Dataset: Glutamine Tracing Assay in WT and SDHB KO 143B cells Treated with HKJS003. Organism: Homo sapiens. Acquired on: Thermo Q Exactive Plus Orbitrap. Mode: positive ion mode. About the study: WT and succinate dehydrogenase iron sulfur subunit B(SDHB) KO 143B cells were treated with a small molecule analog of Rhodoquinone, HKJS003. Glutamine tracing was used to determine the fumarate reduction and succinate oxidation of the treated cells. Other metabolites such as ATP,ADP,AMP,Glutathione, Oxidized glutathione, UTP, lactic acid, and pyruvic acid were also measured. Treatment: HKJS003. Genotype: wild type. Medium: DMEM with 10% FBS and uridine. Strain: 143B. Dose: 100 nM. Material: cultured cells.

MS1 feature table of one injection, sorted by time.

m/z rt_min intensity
502.293 2.23 9.0e4
550.387 2.23 8.9e4
95.086 2.23 8.1e4
785.653 2.23 7.7e4
570.356 2.23 7.5e4
283.144 2.23 5.9e4
508.377 2.26 4.4e5
544.340 2.26 2.8e5
307.111 2.26 2.8e5
373.062 2.26 2.5e5
426.358 2.26 2.5e5
436.355 2.26 2.5e5
189.069 2.26 1.9e5
408.195 2.26 1.2e5
438.298 2.26 1.2e5
399.358 2.26 1.2e5
204.106 2.26 1.2e5
438.170 2.26 1.1e5
546.356 2.26 1.0e5
568.340 2.26 1.0e5
238.180 2.26 9.6e4
494.361 2.26 9.1e4
284.222 2.26 8.7e4
97.065 2.26 7.8e4
428.374 2.26 7.8e4
536.374 2.26 6.8e4
87.624 2.26 6.7e4
111.081 2.26 6.1e4
434.339 2.28 5.2e5
813.684 2.28 3.9e5
510.393 2.28 3.6e5
480.345 2.28 3.6e5
400.342 2.28 3.0e5
317.189 2.28 2.5e5
288.290 2.28 1.7e5
123.081 2.28 1.6e5
251.185 2.28 1.5e5
811.666 2.28 1.2e5
255.149 2.28 1.2e5
281.175 2.28 1.0e5
834.240 2.28 9.8e4
398.327 2.28 9.7e4
167.154 2.28 9.3e4
520.338 2.30 2.1e5
408.324 2.30 1.5e5
466.330 2.30 1.4e5
510.357 2.30 1.3e5
105.045 2.30 1.0e5
422.174 2.30 9.5e4
220.170 2.30 7.4e4
518.322 2.30 7.2e4
731.606 2.30 6.7e4
618.299 2.30 5.3e4
371.327 2.33 3.7e5
494.325 2.33 3.4e5
832.241 2.33 1.7e5
216.196 2.33 1.1e5
564.359 2.33 1.1e5
508.341 2.33 9.0e4
353.048 2.33 8.9e4
500.354 2.33 6.9e4
571.261 2.33 6.4e4
180.102 2.35 5.0e5
758.222 2.35 3.3e5
120.081 2.35 2.4e5
303.174 2.35 2.1e5
230.248 2.35 2.0e5
274.274 2.35 1.8e5
372.310 2.35 1.2e5
268.264 2.35 6.5e4
812.673 2.35 5.5e4
526.288 2.35 5.4e4
468.309 2.38 2.2e5
298.274 2.38 2.1e5
476.307 2.38 2.0e5
218.154 2.38 1.8e5
287.081 2.38 1.6e5
272.259 2.38 1.3e5
280.264 2.38 8.8e4
491.361 2.38 7.8e4
198.185 2.38 7.4e4
551.632 2.38 6.5e4
286.274 2.38 6.3e4
272.107 2.38 5.4e4
244.191 2.40 4.5e5
432.281 2.40 2.3e5
190.050 2.40 1.7e5
193.134 2.40 1.5e5
833.242 2.40 1.2e5
146.118 2.40 9.9e4
388.254 2.42 3.3e5
188.144 2.42 2.8e5
164.074 2.42 2.7e5
240.232 2.42 2.3e5
190.090 2.42 1.3e5
212.118 2.42 8.3e4
193.144 2.42 6.5e4
907.260 2.42 6.2e4
190.032 2.42 4.5e4
202.217 2.45 1.2e5
246.243 2.45 1.2e5
265.112 2.45 7.5e4
327.202 2.45 6.1e4
835.239 2.45 5.3e4
219.113 2.47 4.7e5
344.228 2.47 4.0e5
202.086 2.47 3.2e5
138.092 2.47 1.3e5
245.186 2.47 7.9e4
230.175 2.47 5.4e4
342.239 2.47 5.0e4
254.248 2.47 4.6e4
184.061 2.50 2.0e5
265.130 2.50 9.6e4
316.285 2.50 8.9e4
196.097 2.52 5.1e5
300.202 2.52 3.7e5
528.180 2.52 2.9e5
573.238 2.52 2.8e5
283.175 2.52 2.6e5
302.306 2.52 2.0e5
284.197 2.52 1.4e5
275.143 2.52 1.3e5
231.171 2.52 1.2e5
315.264 2.52 1.2e5
302.196 2.52 1.0e5
222.113 2.52 1.0e5
136.076 2.52 9.9e4
588.288 2.52 8.3e4
328.223 2.52 6.6e4
238.107 2.52 6.0e4
137.060 2.52 5.8e4
185.201 2.52 3.9e4
214.180 2.52 3.8e4
261.069 2.54 2.1e5
256.176 2.54 1.6e5
186.113 2.54 1.3e5
600.288 2.54 1.2e5
572.293 2.54 1.0e5
499.277 2.54 9.5e4
292.108 2.54 9.4e4
584.293 2.54 7.2e4
163.123 2.54 6.8e4
215.979 2.54 6.4e4
326.378 2.54 5.8e4
240.142 2.54 5.8e4
133.086 2.54 5.6e4
198.149 2.54 5.5e4
188.129 2.54 5.0e4
229.155 2.54 4.8e4
639.335 2.54 4.8e4
202.108 2.54 4.4e4
459.282 2.54 4.4e4
118.082 2.54 4.1e4
183.149 2.54 4.0e4
72.045 2.54 3.6e4
168.138 2.54 3.5e4
142.073 2.54 3.5e4
177.113 2.54 3.3e4
515.170 2.57 7.2e4
118.091 2.57 6.2e4
181.122 2.57 4.2e4
83.086 2.57 3.9e4
94.046 2.57 3.8e4
82.066 2.57 3.7e4
141.051 2.57 3.0e4
352.075 2.59 1.6e5
178.116 2.59 5.6e4
192.138 2.62 1.3e5
200.092 2.62 3.4e4
123.041 2.64 3.0e5
154.990 2.64 2.6e5
128.954 2.64 2.3e5
155.118 2.64 5.2e4
163.133 2.64 4.0e4
121.040 2.64 3.2e4
406.263 2.64 2.9e4
104.071 2.67 5.2e5
95.061 2.67 3.6e5
223.123 2.67 1.4e5
183.092 2.67 5.3e4
134.072 2.67 4.6e4
204.069 2.67 4.4e4
131.165 2.67 4.3e4
89.055 2.67 4.1e4
106.087 2.67 2.8e4
208.133 2.67 2.6e4
90.092 2.69 5.1e5
186.059 2.69 7.9e4
369.429 2.69 3.8e4
154.123 2.69 3.8e4
210.113 2.69 2.9e4
130.065 2.71 4.2e4
142.098 2.71 3.5e4
227.176 2.71 3.4e4
615.488 2.71 3.0e4
97.040 2.71 2.9e4
113.060 2.71 2.7e4
117.066 2.71 2.6e4
163.076 2.71 2.6e4
267.145 2.74 3.9e5
194.081 2.74 1.8e5
119.085 2.74 4.5e4
425.138 2.74 4.0e4
234.185 2.74 2.9e4
199.133 2.74 2.5e4
162.058 2.76 4.1e5
558.277 2.76 6.6e4
178.130 2.76 4.4e4
203.184 2.76 3.4e4
163.112 2.76 3.2e4
319.285 2.76 3.2e4
132.081 2.79 5.2e4
145.032 2.79 4.2e4
533.443 2.79 2.7e4
164.054 2.79 2.5e4
152.082 2.81 3.9e4
138.103 2.81 3.1e4
198.186 2.81 2.5e4
209.154 2.84 4.1e4
321.087 2.84 3.6e4
251.201 2.84 3.3e4
180.138 2.84 3.0e4
141.066 2.84 2.9e4
150.128 2.84 2.7e4
312.363 2.86 1.4e5
332.331 2.86 1.1e5
89.055 2.86 3.4e4
133.080 2.86 2.7e4
169.076 2.88 3.6e5
131.118 2.88 1.0e5
168.123 2.88 7.4e4
149.082 2.88 2.8e4
816.702 2.88 2.6e4
143.082 2.91 6.4e4
89.060 2.93 5.7e4
136.100 2.93 4.1e4
177.114 2.93 3.1e4
156.150 2.93 2.7e4
314.269 2.93 2.7e4
175.087 2.93 2.6e4
100.076 2.96 3.1e5
260.186 2.96 4.6e4
291.102 2.96 4.5e4
147.055 2.96 3.8e4
163.076 2.96 3.1e4
163.062 2.96 2.8e4
151.097 2.98 3.2e5
210.197 2.98 4.8e4
135.103 2.98 4.6e4
75.094 2.98 3.6e4
166.098 2.98 3.4e4
340.394 2.98 3.4e4
134.081 2.98 2.9e4
167.118 2.98 2.8e4
178.114 3.01 5.3e4
333.335 3.01 3.2e4
193.002 3.01 3.1e4
130.087 3.03 2.0e5
296.044 3.03 8.9e4
298.042 3.03 4.1e4
118.069 3.03 4.0e4
509.185 3.03 3.7e4
100.040 3.03 2.5e4
299.094 3.05 3.7e5
206.139 3.05 3.3e5
283.122 3.05 1.2e5
221.017 3.05 9.4e4
171.186 3.05 7.5e4
906.259 3.05 6.8e4
263.082 3.05 6.7e4
708.512 3.05 4.3e4
223.015 3.05 3.5e4
980.278 3.05 2.9e4
88.079 3.05 2.5e4
201.160 3.05 2.3e4
304.300 3.08 2.2e5
301.088 3.08 2.0e5
161.071 3.08 1.4e5
302.085 3.08 6.2e4
406.263 3.08 2.9e4
908.259 3.10 5.6e4
120.091 3.10 4.2e4
222.149 3.10 3.7e4
981.279 3.10 3.5e4
265.130 3.10 3.2e4
154.098 3.13 4.6e4
149.082 3.13 4.3e4
186.222 3.13 2.9e4
163.098 3.13 2.8e4
160.097 3.13 2.7e4
150.128 3.13 2.4e4
218.081 3.15 1.7e5
73.077 3.15 1.3e5
167.154 3.15 8.4e4
244.264 3.15 6.5e4
137.059 3.15 5.5e4
87.100 3.15 4.2e4
223.169 3.15 3.2e4
634.453 3.15 3.0e4
198.149 3.15 2.8e4
326.378 3.15 2.6e4
284.331 3.17 9.3e4
255.196 3.17 3.6e4
520.333 3.17 2.7e4
192.069 3.20 7.4e4
150.078 3.20 3.2e4
527.435 3.20 2.8e4
508.343 3.20 2.7e4
200.165 3.20 2.6e4
385.178 3.22 3.1e4
97.065 3.22 2.5e4
146.060 3.25 3.1e5
123.050 3.25 7.0e4
128.082 3.25 4.5e4
186.149 3.25 3.2e4
152.017 3.25 3.1e4
155.107 3.25 2.4e4
269.248 3.25 2.4e4
120.048 3.27 2.5e5
91.055 3.27 2.1e5
561.475 3.27 4.5e4
150.092 3.27 4.5e4
139.988 3.27 4.1e4
185.129 3.27 3.7e4
208.133 3.27 3.2e4
220.170 3.27 3.0e4
772.586 3.27 3.0e4
178.036 3.27 3.0e4
124.053 3.30 1.1e5
134.064 3.30 8.0e4
80.021 3.30 7.5e4
170.118 3.30 4.9e4
476.307 3.30 3.2e4
146.072 3.30 3.0e4
340.394 3.30 2.7e4
198.185 3.30 2.7e4
237.135 3.32 1.2e5
164.082 3.32 7.9e4
138.103 3.32 4.0e4
125.060 3.32 3.6e4
425.138 3.32 3.3e4
634.453 3.32 2.9e4
775.640 3.32 2.8e4
148.043 3.34 4.5e5
355.063 3.34 1.8e5
180.130 3.34 9.9e4
167.085 3.34 9.0e4
235.119 3.34 8.7e4
399.028 3.34 6.5e4
119.061 3.34 6.2e4
149.060 3.34 3.7e4
199.054 3.34 3.3e4
188.111 3.34 3.2e4
144.066 3.37 9.7e4
97.040 3.37 9.5e4
150.059 3.37 4.8e4
153.091 3.37 3.9e4
236.165 3.37 3.7e4
137.082 3.37 3.6e4
236.073 3.37 3.5e4
168.102 3.37 3.2e4
769.593 3.37 2.4e4
120.091 3.39 3.5e4
234.185 3.39 3.0e4
215.139 3.39 2.8e4
214.180 3.39 2.3e4
139.098 3.42 1.6e5
277.118 3.42 4.8e4
611.186 3.42 3.9e4
188.129 3.42 3.6e4
395.356 3.42 3.3e4
185.165 3.42 2.8e4
168.090 3.44 2.2e5
178.116 3.44 8.9e4
176.038 3.44 6.8e4
187.108 3.44 2.8e4
198.113 3.44 2.7e4
170.093 3.47 1.5e5
196.133 3.47 8.4e4
119.049 3.47 7.3e4
213.160 3.47 6.6e4
179.120 3.47 5.9e4
172.170 3.47 5.6e4
163.112 3.47 4.4e4
85.011 3.47 4.1e4
153.066 3.47 3.2e4
326.208 3.47 3.2e4
152.017 3.47 3.1e4
186.149 3.47 3.1e4
272.258 3.47 2.4e4
478.108 3.49 2.1e5
250.094 3.49 3.8e4
203.139 3.49 3.6e4
120.066 3.49 3.0e4
246.170 3.51 3.0e5
188.092 3.51 7.5e4
494.082 3.51 6.2e4
140.107 3.51 6.2e4
148.097 3.51 5.9e4
